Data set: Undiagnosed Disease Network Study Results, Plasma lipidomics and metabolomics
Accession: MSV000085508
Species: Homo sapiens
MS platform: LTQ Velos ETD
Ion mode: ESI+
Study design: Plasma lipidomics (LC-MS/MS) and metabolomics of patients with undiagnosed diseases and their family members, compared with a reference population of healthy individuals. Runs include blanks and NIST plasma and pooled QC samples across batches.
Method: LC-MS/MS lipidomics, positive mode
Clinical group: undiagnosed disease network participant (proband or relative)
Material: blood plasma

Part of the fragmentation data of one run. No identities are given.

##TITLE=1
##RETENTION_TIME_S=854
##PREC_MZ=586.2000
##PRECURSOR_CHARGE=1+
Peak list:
- 537.132/100
- 536.363/13
- 375.090/3
- 241.110/4
- 240.109/7
- 239.103/20
- 238.134/9
- 237.084/10
$$$$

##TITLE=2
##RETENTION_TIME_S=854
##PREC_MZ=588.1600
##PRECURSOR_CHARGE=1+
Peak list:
- 588.162/14
- 539.001/100
- 537.157/3
- 375.163/3
- 241.063/10
- 240.139/10
- 239.074/17
- 238.155/8
- 237.098/4
$$$$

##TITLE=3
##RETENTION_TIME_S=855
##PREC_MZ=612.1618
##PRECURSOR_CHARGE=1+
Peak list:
- 355.070/100
- 299.062/52
- 297.082/7
- 285.010/8
- 281.051/65
- 266.999/6
- 225.043/21
- 223.064/84
- 207.033/6
$$$$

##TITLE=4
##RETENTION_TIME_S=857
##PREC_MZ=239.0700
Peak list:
- 224.033/4
- 222.015/20
- 220.963/59
- 211.982/19
- 203.183/100
- 198.078/10
- 194.176/52
- 193.136/42
- 181.092/11
- 176.865/28
- 173.188/9
- 169.127/5
- 165.152/10
- 160.992/11
- 141.145/10
- 133.120/28
- 121.034/15
- 111.145/16
- 104.142/4
- 89.103/37
- 85.016/38
$$$$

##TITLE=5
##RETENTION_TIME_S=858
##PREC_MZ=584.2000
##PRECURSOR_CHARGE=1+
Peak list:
- 313.096/7
- 311.098/5
- 239.076/52
- 238.080/31
- 237.079/100
$$$$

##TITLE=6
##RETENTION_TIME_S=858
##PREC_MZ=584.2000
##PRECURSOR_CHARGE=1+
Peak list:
- 535.095/100
- 534.275/11
- 373.147/7
- 313.133/4
- 239.055/15
- 238.066/9
- 237.061/26
$$$$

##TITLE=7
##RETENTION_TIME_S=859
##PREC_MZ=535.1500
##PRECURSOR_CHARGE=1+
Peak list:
- 532.611/4
- 361.026/5
- 357.967/3
- 343.020/7
- 313.095/37
- 312.098/14
- 311.098/34
- 243.034/6
- 239.076/60
- 238.080/30
- 237.079/100
- 227.040/9
- 225.043/16
- 223.082/7
- 221.085/12
- 207.031/6
- 200.928/3
- 164.062/3
- 163.061/13
- 154.840/3
- 153.877/4
- 149.045/8
$$$$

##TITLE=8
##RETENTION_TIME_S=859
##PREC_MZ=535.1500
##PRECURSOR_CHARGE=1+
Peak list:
- 517.454/4
- 313.030/24
- 312.044/10
- 311.050/19
- 239.010/70
- 238.018/40
- 236.988/100
$$$$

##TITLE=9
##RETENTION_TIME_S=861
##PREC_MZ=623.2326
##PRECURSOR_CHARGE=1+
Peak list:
- 614.989/17
- 605.544/29
- 581.691/12
- 567.272/100
- 563.376/18
- 562.730/15
- 533.558/24
- 511.260/26
- 503.104/16
- 375.364/13
- 367.364/11
- 339.127/15
- 337.374/40
- 331.070/11
- 313.300/59
- 239.223/27
- 203.169/13
- 183.189/15
- 175.217/12
- 170.913/12
- 159.069/11
- 156.971/13
$$$$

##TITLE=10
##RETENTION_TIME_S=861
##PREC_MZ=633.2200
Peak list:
- 629.907/89
- 620.742/97
- 595.611/87
- 512.799/99
- 503.715/99
- 303.116/90
- 220.805/84
- 216.184/90
- 205.152/95
- 191.051/97
- 177.859/75
- 166.976/100
- 147.842/83
- 127.092/100
$$$$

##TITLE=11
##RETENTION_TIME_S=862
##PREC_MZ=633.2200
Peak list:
- 620.946/8
- 615.535/100
- 614.586/19
- 601.343/14
- 597.459/15
- 587.454/9
- 575.404/20
- 573.311/51
- 571.690/14
- 561.394/15
- 559.371/15
- 548.162/9
- 545.555/15
- 533.147/10
- 531.498/9
- 519.014/13
- 503.283/8
- 501.210/8
- 499.248/10
- 371.191/9
- 307.023/10
- 150.985/10
$$$$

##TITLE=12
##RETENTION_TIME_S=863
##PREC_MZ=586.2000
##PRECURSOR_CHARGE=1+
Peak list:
- 314.094/3
- 313.096/10
- 241.072/16
- 240.077/25
- 239.076/100
- 238.080/43
- 237.079/66
$$$$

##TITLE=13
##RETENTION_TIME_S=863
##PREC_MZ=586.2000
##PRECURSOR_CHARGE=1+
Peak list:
- 537.083/100
- 536.171/11
- 375.150/3
- 373.075/3
- 313.145/3
- 241.135/5
- 240.175/4
- 239.084/22
- 238.060/8
- 237.049/11
$$$$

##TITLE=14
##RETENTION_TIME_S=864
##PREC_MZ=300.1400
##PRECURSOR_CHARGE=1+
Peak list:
- 284.064/12
- 283.169/100
- 282.143/91
- 270.122/9
- 266.146/9
- 265.262/15
- 258.085/14
- 256.197/45
- 255.117/14
- 254.231/12
- 252.220/11
- 251.298/9
- 240.122/33
- 225.025/24
- 211.890/8
- 198.837/8
- 195.883/10
- 190.151/30
- 152.076/29
- 125.005/9
- 122.968/14
- 109.062/8
$$$$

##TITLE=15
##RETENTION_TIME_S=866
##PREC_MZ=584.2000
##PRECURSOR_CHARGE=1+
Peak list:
- 313.095/6
- 311.098/6
- 239.076/51
- 238.080/28
- 237.079/100
$$$$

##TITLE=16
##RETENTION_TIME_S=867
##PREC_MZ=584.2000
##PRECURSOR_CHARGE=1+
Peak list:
- 535.124/100
- 534.500/12
- 373.087/4
- 313.127/5
- 239.101/16
- 238.127/7
- 237.065/27
$$$$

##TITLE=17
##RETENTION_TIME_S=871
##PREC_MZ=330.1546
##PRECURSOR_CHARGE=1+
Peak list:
- 313.223/27
- 311.299/8
- 295.204/5
- 294.320/11
- 289.263/8
- 287.169/5
- 285.158/6
- 272.258/27
- 271.013/9
- 270.143/16
- 269.152/9
- 268.306/28
- 258.071/16
- 255.120/9
- 254.197/11
- 207.023/100
- 197.111/6
- 191.114/6
- 187.094/7
- 186.073/29
- 165.052/7
- 145.102/14
$$$$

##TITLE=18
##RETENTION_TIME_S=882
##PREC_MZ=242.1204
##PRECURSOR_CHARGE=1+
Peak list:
- 225.190/50
- 224.146/41
- 223.218/11
- 215.086/6
- 214.140/4
- 206.182/5
- 201.012/6
- 200.175/18
- 199.125/15
- 195.996/18
- 195.157/11
- 194.050/8
- 189.217/12
- 185.094/8
- 183.091/17
- 182.139/100
- 171.190/5
- 169.117/7
- 165.164/9
- 154.180/5
- 149.115/7
- 142.078/5
$$$$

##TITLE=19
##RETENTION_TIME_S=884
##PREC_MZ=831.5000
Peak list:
- 589.477/6
- 571.406/35
- 549.413/35
- 282.956/100
$$$$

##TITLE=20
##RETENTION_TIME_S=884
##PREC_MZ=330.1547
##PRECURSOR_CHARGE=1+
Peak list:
- 330.155/100
- 258.098/2
- 207.124/1
- 186.058/20
- 145.104/12
$$$$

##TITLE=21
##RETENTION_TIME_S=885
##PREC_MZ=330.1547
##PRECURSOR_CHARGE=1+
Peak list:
- 313.198/29
- 312.369/28
- 311.200/7
- 302.909/4
- 295.282/4
- 272.908/4
- 271.834/7
- 270.244/7
- 258.125/11
- 256.251/4
- 255.215/5
- 254.191/4
- 207.150/100
- 188.216/4
- 186.125/40
- 183.175/4
- 171.161/4
- 169.209/4
- 165.049/6
- 145.023/14
- 140.112/4
- 123.033/4
$$$$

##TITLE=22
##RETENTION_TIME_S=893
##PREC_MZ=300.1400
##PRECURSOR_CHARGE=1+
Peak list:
- 283.247/100
- 282.311/71
- 269.089/8
- 268.203/9
- 265.212/11
- 263.983/31
- 260.089/11
- 257.270/31
- 255.133/16
- 247.234/13
- 241.022/13
- 240.141/11
- 228.191/7
- 212.177/46
- 199.006/7
- 168.060/67
- 142.167/24
- 123.100/6
- 118.938/31
- 110.007/50
- 106.031/28
- 90.095/22
$$$$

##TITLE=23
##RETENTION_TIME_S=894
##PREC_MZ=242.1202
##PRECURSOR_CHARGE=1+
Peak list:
- 225.145/59
- 224.150/100
- 223.212/20
- 215.101/8
- 213.186/22
- 207.177/11
- 206.249/9
- 200.880/9
- 200.199/19
- 198.952/12
- 196.190/20
- 189.220/10
- 184.029/9
- 183.028/14
- 181.996/88
- 181.087/27
- 172.028/7
- 169.186/13
- 167.148/10
- 165.028/10
- 146.000/7
- 144.047/6
$$$$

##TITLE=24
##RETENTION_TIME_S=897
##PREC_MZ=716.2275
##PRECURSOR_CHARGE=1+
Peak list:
- 429.089/14
- 371.101/6
- 359.029/32
- 355.070/100
- 341.018/40
- 311.098/3
- 299.062/17
- 297.081/3
- 285.010/23
- 281.051/22
- 266.999/11
- 237.079/61
- 225.043/9
- 223.064/14
- 221.085/5
- 149.045/10
$$$$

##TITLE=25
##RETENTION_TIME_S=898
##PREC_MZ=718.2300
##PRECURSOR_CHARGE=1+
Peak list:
- 683.012/53
- 669.073/52
- 668.321/17
- 653.030/11
- 521.174/4
- 447.002/32
- 446.070/13
- 445.014/17
- 430.982/100
- 430.023/27
- 428.988/39
- 372.994/17
- 372.028/10
- 371.058/16
- 357.076/15
- 355.985/9
- 354.986/14
- 342.974/5
- 340.981/5
- 299.003/5
- 296.952/5
- 280.955/6
$$$$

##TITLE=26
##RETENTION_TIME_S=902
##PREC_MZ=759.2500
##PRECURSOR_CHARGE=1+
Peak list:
- 741.128/100
- 716.493/33
- 714.862/27
- 710.042/26
- 703.581/47
- 699.935/35
- 699.235/60
- 684.627/39
- 658.615/34
- 615.598/30
- 576.350/27
- 575.593/24
- 524.417/20
- 504.085/63
- 430.044/23
- 369.335/27
- 341.063/21
- 313.095/22
- 289.087/24
- 281.948/58
- 249.082/23
- 183.967/92
$$$$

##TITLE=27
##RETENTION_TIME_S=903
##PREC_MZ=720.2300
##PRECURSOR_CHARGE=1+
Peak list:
- 702.492/17
- 685.046/100
- 671.040/96
- 669.973/40
- 655.016/15
- 522.305/13
- 466.466/23
- 465.289/12
- 449.100/37
- 448.238/22
- 447.024/24
- 446.036/11
- 433.041/75
- 432.141/61
- 431.002/77
- 430.064/16
- 429.039/25
- 373.013/25
- 359.233/14
- 358.096/11
- 357.091/31
- 283.135/13
$$$$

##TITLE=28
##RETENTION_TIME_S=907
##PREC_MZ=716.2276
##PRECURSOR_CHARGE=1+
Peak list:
- 429.088/14
- 371.103/6
- 359.029/32
- 355.070/100
- 341.017/38
- 299.061/17
- 285.010/23
- 281.051/24
- 266.999/12
- 237.079/65
- 225.044/8
- 223.064/12
- 221.085/6
- 149.045/11
$$$$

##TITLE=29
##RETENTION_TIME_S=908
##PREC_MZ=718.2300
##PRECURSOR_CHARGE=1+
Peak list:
- 699.520/4
- 683.161/48
- 669.212/58
- 668.190/12
- 653.090/7
- 521.193/11
- 447.129/31
- 446.309/14
- 445.222/17
- 431.092/100
- 430.133/28
- 429.058/37
- 373.205/16
- 372.289/4
- 371.234/17
- 357.065/18
- 356.138/8
- 355.135/19
- 343.288/5
- 341.166/6
- 299.090/5
- 222.972/6
$$$$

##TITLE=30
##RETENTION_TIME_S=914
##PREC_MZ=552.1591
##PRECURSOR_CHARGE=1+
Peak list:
- 503.107/17
- 415.037/57
- 359.029/9
- 344.976/7
- 341.018/13
- 326.966/5
- 299.062/74
- 281.051/100
- 239.095/3
- 237.080/4
- 221.084/10
- 167.055/3
- 163.060/4
- 149.045/31
- 147.065/8
$$$$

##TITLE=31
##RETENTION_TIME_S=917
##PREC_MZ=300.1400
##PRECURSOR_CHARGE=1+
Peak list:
- 283.198/100
- 282.208/58
- 266.189/9
- 265.193/22
- 258.178/6
- 256.189/4
- 245.181/15
- 241.966/8
- 240.183/53
- 237.177/10
- 228.829/11
- 225.877/28
- 218.160/5
- 212.916/4
- 210.104/6
- 199.195/15
- 194.151/7
- 168.070/15
- 162.881/16
- 156.061/10
- 141.187/8
- 106.049/4
$$$$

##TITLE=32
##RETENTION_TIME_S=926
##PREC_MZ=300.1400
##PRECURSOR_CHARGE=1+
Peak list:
- 300.137/13
- 283.177/100
- 282.167/46
- 281.247/3
- 272.091/10
- 264.287/8
- 258.156/4
- 255.115/4
- 240.140/36
- 230.173/10
- 226.073/10
- 207.115/5
- 181.125/4
- 168.056/11
- 165.124/5
- 140.012/4
- 112.087/23
- 108.986/9
$$$$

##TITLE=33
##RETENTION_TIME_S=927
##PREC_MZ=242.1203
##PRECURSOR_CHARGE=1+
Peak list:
- 225.149/32
- 224.170/79
- 223.111/14
- 215.081/6
- 214.091/4
- 212.086/6
- 209.097/4
- 207.054/12
- 201.059/10
- 200.044/11
- 199.106/10
- 196.123/9
- 184.149/12
- 183.018/16
- 181.922/100
- 178.225/6
- 169.046/5
- 168.126/17
- 156.107/11
- 154.946/4
- 130.985/10
- 112.083/4
$$$$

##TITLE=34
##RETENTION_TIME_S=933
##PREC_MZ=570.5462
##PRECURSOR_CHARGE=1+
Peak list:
- 553.343/17
- 552.398/6
- 514.181/31
- 513.441/6
- 496.435/13
- 478.277/6
- 458.064/4
- 430.144/7
- 371.131/7
- 328.241/17
- 272.220/100
- 271.178/10
- 254.201/20
- 225.131/44
- 207.105/8
- 172.185/4
- 151.023/4
- 149.087/5
- 136.997/5
- 135.073/11
- 122.980/7
- 120.958/4
$$$$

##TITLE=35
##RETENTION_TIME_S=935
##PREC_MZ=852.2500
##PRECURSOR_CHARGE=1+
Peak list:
- 817.121/100
- 816.376/27
- 815.225/7
- 610.379/6
- 592.524/18
- 579.136/8
- 577.137/6
- 570.575/33
- 505.080/11
- 447.059/11
- 431.104/7
- 430.074/6
- 429.214/10
- 373.078/15
- 372.206/9
- 371.092/12
- 357.007/40
- 356.027/24
- 355.009/48
- 343.090/9
- 282.987/81
- 281.052/12
$$$$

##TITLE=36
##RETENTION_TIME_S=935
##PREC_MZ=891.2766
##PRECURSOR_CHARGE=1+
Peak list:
- 873.662/12
- 854.754/22
- 836.884/12
- 831.740/22
- 816.456/25
- 745.528/11
- 730.175/17
- 728.693/17
- 707.280/18
- 706.466/12
- 631.466/100
- 625.572/75
- 619.308/17
- 611.459/14
- 609.600/45
- 572.438/16
- 546.275/18
- 545.511/15
- 445.204/14
- 443.161/13
- 303.008/34
- 283.137/17
$$$$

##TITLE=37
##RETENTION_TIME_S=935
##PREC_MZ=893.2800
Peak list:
- 875.650/9
- 874.795/10
- 861.690/6
- 833.371/19
- 819.595/7
- 808.571/7
- 748.602/16
- 747.500/10
- 731.508/9
- 651.422/11
- 650.430/9
- 649.678/8
- 633.478/60
- 632.478/100
- 628.620/8
- 627.510/12
- 610.498/14
- 603.190/6
- 547.256/6
- 464.186/7
- 342.288/6
- 265.981/48
$$$$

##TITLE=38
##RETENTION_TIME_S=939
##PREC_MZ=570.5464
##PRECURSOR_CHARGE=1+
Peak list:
- 553.378/7
- 552.354/6
- 514.225/20
- 496.497/12
- 328.299/12
- 272.277/100
- 271.246/6
- 254.251/23
- 253.315/3
- 225.144/44
- 207.080/5
- 172.127/3
- 153.143/4
- 149.025/7
- 137.171/4
- 135.063/9
- 125.073/3
- 123.030/6
- 121.097/4
$$$$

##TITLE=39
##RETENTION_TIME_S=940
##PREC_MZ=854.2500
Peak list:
- 836.450/6
- 819.229/25
- 818.564/21
- 794.263/9
- 767.414/18
- 611.540/5
- 594.640/8
- 593.503/33
- 592.629/8
- 572.499/8
- 571.478/39
- 570.578/14
- 505.064/5
- 449.067/6
- 431.109/7
- 357.104/12
- 356.046/5
- 354.961/9
- 285.073/6
- 284.005/21
- 282.912/100
- 265.058/5
$$$$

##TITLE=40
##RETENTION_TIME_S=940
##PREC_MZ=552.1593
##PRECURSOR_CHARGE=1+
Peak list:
- 503.108/11
- 415.037/56
- 359.028/11
- 344.977/10
- 341.018/14
- 326.966/7
- 299.062/74
- 281.051/100
- 239.095/3
- 237.079/7
- 221.084/10
- 167.055/5
- 163.061/6
- 149.045/36
- 147.066/8
$$$$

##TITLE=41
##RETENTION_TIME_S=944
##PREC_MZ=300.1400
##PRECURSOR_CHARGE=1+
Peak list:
- 286.757/16
- 283.164/43
- 282.242/100
- 281.246/4
- 270.171/18
- 269.258/9
- 259.193/11
- 254.254/10
- 240.147/18
- 228.000/4
- 209.121/5
- 208.100/6
- 188.215/18
- 180.027/10
- 179.055/10
- 168.076/6
- 85.998/12
$$$$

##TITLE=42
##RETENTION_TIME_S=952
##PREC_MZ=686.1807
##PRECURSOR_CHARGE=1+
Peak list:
- 429.089/16
- 371.101/4
- 359.029/9
- 355.070/100
- 341.018/13
- 299.062/42
- 297.082/6
- 285.010/20
- 281.051/55
- 266.999/10
- 225.043/23
- 223.064/59
- 207.032/7
- 149.045/3
$$$$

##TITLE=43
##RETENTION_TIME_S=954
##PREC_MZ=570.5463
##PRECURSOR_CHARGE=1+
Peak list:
- 553.355/5
- 514.403/3
- 496.399/13
- 328.258/14
- 272.211/100
- 271.242/6
- 254.217/21
- 225.120/48
- 207.097/4
- 172.157/3
- 163.050/4
- 158.177/3
- 153.046/3
- 150.999/4
- 149.025/5
- 137.009/6
- 134.975/11
- 122.997/5
- 120.965/5
$$$$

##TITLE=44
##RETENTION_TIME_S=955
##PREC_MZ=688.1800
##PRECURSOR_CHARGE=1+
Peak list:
- 431.087/26
- 429.088/12
- 361.027/9
- 357.068/100
- 356.070/53
- 355.070/88
- 343.015/14
- 301.059/27
- 300.062/19
- 299.061/49
- 297.082/10
- 287.007/16
- 285.009/19
- 283.048/38
- 282.051/26
- 281.051/65
- 227.039/10
- 225.047/32
- 224.064/24
- 223.064/86
- 207.032/12
- 184.073/16
$$$$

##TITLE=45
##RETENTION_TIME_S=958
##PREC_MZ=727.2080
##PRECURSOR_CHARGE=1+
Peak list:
- 717.655/9
- 711.091/13
- 710.417/12
- 709.526/36
- 701.513/15
- 691.508/16
- 669.261/12
- 668.362/25
- 667.423/25
- 635.558/9
- 603.292/14
- 597.187/11
- 583.010/8
- 569.558/35
- 547.559/10
- 546.555/44
- 531.515/10
- 488.899/19
- 308.249/10
- 185.983/9
- 185.009/17
- 184.002/100
$$$$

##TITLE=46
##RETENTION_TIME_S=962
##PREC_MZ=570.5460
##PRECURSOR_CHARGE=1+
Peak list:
- 514.499/6
- 496.580/18
- 328.326/15
- 273.276/3
- 272.305/100
- 271.319/9
- 254.232/25
- 225.259/44
- 207.166/4
- 163.027/5
- 153.145/3
- 149.041/6
- 137.067/6
- 135.020/10
- 123.129/5
- 121.029/5
$$$$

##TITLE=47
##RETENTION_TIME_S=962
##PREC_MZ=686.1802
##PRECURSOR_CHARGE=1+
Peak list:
- 429.088/18
- 371.099/4
- 359.028/10
- 355.070/100
- 341.018/12
- 299.062/41
- 297.082/7
- 285.010/18
- 281.051/59
- 266.999/7
- 225.043/17
- 223.064/62
- 207.033/7
$$$$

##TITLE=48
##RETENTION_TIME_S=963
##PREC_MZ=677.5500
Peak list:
- 659.542/15
- 186.061/17
- 185.033/36
- 184.012/100
$$$$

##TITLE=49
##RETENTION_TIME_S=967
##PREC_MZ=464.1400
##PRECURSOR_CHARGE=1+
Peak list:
- 457.094/4
- 431.087/40
- 361.026/77
- 360.026/15
- 359.027/16
- 344.835/4
- 343.015/100
- 342.018/19
- 341.015/21
- 326.980/6
- 278.863/4
- 241.755/4
- 231.251/4
- 231.237/4
- 228.842/5
- 156.086/4
- 151.041/6
- 151.020/4
- 149.045/25
- 147.066/9
- 106.100/4
- 97.925/4
$$$$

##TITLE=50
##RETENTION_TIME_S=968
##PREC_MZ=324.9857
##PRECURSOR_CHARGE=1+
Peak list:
- 311.836/4
- 308.200/7
- 307.199/100
- 306.334/7
- 289.181/20
- 281.247/3
- 267.244/14
- 265.312/10
- 264.273/4
- 253.112/3
- 251.194/11
- 243.177/7
- 237.052/9
- 225.253/3
- 205.065/6
- 187.139/4
- 182.100/10
- 175.151/4
- 167.210/6
- 151.104/8
- 111.080/5
- 109.139/5
$$$$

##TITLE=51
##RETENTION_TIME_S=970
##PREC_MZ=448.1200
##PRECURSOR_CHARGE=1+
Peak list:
- 432.087/7
- 362.026/84
- 361.025/39
- 360.030/21
- 344.015/100
- 343.015/46
- 342.018/22
- 341.004/4
- 327.982/8
- 261.194/3
- 228.044/3
- 227.041/4
- 226.045/5
- 225.072/3
- 224.063/3
- 167.054/4
- 151.041/14
- 150.044/13
- 149.045/33
- 148.066/4
- 147.066/8
$$$$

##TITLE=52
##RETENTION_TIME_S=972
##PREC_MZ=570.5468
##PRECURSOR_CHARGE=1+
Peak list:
- 553.417/7
- 552.440/3
- 496.543/9
- 371.246/4
- 328.263/15
- 273.319/4
- 272.243/100
- 271.262/8
- 253.207/4
- 225.138/39
- 172.190/4
- 163.201/4
- 152.983/4
- 151.074/5
- 149.095/5
- 137.027/4
- 136.080/3
- 134.992/11
- 123.082/8
- 121.074/4
$$$$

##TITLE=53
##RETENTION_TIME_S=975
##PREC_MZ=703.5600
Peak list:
- 685.604/14
- 684.602/3
- 186.017/12
- 185.026/34
- 184.049/100
$$$$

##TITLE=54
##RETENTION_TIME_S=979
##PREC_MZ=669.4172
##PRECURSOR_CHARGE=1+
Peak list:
- 652.414/14
- 651.459/23
- 639.533/4
- 626.530/6
- 611.297/100
- 609.104/6
- 595.432/13
- 581.182/12
- 575.372/6
- 553.434/8
- 545.388/36
- 544.308/33
- 543.465/12
- 542.455/6
- 523.214/6
- 489.207/5
- 483.756/5
- 421.220/6
- 349.189/4
- 314.263/13
- 311.282/4
- 267.095/6
$$$$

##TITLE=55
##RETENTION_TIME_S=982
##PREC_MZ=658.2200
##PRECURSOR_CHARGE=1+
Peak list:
- 313.095/5
- 311.098/5
- 239.076/41
- 238.080/31
- 237.079/100
- 163.060/6
$$$$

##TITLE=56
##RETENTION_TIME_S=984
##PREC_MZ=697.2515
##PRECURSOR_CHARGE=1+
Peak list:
- 680.440/7
- 679.378/26
- 678.649/10
- 639.274/7
- 638.428/100
- 637.189/8
- 583.431/5
- 535.552/17
- 534.478/38
- 518.608/7
- 517.338/39
- 516.456/72
- 514.552/5
- 505.475/11
- 504.511/4
- 417.361/6
- 363.093/5
- 358.285/4
- 309.284/6
- 262.254/9
- 257.278/5
- 228.188/5
$$$$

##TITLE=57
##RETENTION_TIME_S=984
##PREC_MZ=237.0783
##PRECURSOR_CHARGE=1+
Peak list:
- 223.097/11
- 219.219/100
- 207.235/5
- 191.218/4
- 178.208/3
- 176.990/15
- 171.006/4
- 150.937/10
- 125.126/5
- 123.021/15
- 105.070/14
- 104.111/84
- 97.088/7
$$$$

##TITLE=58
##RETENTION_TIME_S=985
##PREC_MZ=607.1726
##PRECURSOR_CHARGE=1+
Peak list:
- 415.038/3
- 385.117/4
- 359.029/4
- 355.070/4
- 341.017/6
- 311.098/24
- 299.062/23
- 297.046/5
- 281.051/30
- 241.038/5
- 237.080/60
- 225.043/19
- 221.085/9
- 207.032/6
- 181.071/20
- 163.061/100
- 149.045/20
- 147.066/4
$$$$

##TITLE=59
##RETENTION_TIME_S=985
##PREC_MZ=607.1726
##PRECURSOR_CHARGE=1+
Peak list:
- 428.996/4
- 384.976/66
- 354.959/4
- 311.033/75
- 280.951/7
- 237.005/100
- 207.031/6
- 180.950/5
- 162.943/82
- 148.984/5
- 132.991/7
$$$$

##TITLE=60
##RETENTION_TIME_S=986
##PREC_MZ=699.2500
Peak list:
- 681.787/12
- 657.921/4
- 645.536/47
- 641.482/31
- 640.619/59
- 639.515/100
- 638.487/26
- 612.475/6
- 535.414/5
- 518.397/14
- 517.520/14
- 516.502/7
- 451.259/11
- 428.344/9
- 425.330/6
- 371.289/15
- 369.241/5
- 362.351/29
- 343.426/12
- 313.261/21
- 236.127/14
- 179.166/18
$$$$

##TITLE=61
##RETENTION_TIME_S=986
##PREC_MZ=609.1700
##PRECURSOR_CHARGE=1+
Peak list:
- 343.015/5
- 313.095/10
- 312.099/6
- 311.098/13
- 301.058/12
- 300.063/6
- 299.063/14
- 283.049/14
- 282.051/7
- 281.051/17
- 239.076/20
- 238.080/12
- 237.079/45
- 227.038/5
- 225.043/16
- 221.084/9
- 207.031/6
- 181.071/19
- 165.057/20
- 164.060/13
- 163.060/100
- 149.045/23
$$$$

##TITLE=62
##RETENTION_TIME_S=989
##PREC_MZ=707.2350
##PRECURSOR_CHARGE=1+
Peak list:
- 648.494/11
- 524.501/13
- 186.078/15
- 185.077/27
- 184.073/100
$$$$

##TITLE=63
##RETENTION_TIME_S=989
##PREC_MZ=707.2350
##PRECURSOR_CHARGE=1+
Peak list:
- 690.480/4
- 689.645/12
- 688.597/6
- 675.066/4
- 661.480/8
- 660.438/6
- 651.310/23
- 648.454/100
- 647.489/15
- 595.280/6
- 594.262/4
- 527.421/3
- 322.220/4
- 186.127/4
- 185.010/22
- 183.950/57
$$$$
